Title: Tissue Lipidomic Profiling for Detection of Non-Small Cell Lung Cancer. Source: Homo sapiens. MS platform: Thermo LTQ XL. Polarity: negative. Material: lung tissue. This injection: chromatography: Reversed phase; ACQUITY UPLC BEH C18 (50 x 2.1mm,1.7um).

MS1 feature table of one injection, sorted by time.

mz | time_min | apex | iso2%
641.1066 | 2.33 | 6.9e4 | -
489.2891 | 2.33 | 6.1e4 | -
581.1397 | 2.33 | 5.9e4 | -
994.5890 | 2.33 | 5.6e4 | -
109.0027 | 2.33 | 4.6e4 | -
199.0917 | 2.33 | 4.0e4 | -
150.9901 | 2.33 | 3.3e4 | -
127.9723 | 2.33 | 3.1e4 | -
273.0976 | 2.33 | 2.9e4 | -
540.2989 | 2.35 | 5.4e4 | -
382.3321 | 2.35 | 4.8e4 | -
194.0096 | 2.35 | 3.3e4 | -
403.3059 | 2.35 | 3.1e4 | -
551.3581 | 2.39 | 3.7e5 | -
425.3631 | 2.39 | 3.6e5 | -
451.3246 | 2.39 | 1.0e5 | -
383.3523 | 2.39 | 7.1e4 | -
300.0484 | 2.39 | 3.7e4 | -
176.8247 | 2.39 | 2.9e4 | -
560.3713 | 2.41 | 1.3e5 | -
795.5499 | 2.41 | 2.9e4 | -
427.3207 | 2.43 | 3.8e4 | -
184.0252 | 2.43 | 2.6e4 | -
207.0144 | 2.43 | 2.5e4 | -
173.1170 | 2.45 | 3.5e4 | -
209.0094 | 2.45 | 3.4e4 | -
126.0293 | 2.45 | 2.5e4 | -
479.3192 | 2.47 | 3.7e5 | -
512.3118 | 2.47 | 1.4e5 | -
1074.9159 | 2.47 | 4.5e4 | -
467.3202 | 2.47 | 3.8e4 | -
138.0083 | 2.47 | 2.7e4 | -
156.0652 | 2.47 | 2.7e4 | -
114.0181 | 2.47 | 2.5e4 | -
197.0092 | 2.49 | 3.1e4 | -
182.0454 | 2.49 | 2.9e4 | -
229.0245 | 2.49 | 2.4e4 | -
198.0401 | 2.49 | 2.4e4 | -
285.2066 | 2.51 | 3.0e4 | -
491.3733 | 2.52 | 1.0e5 | -
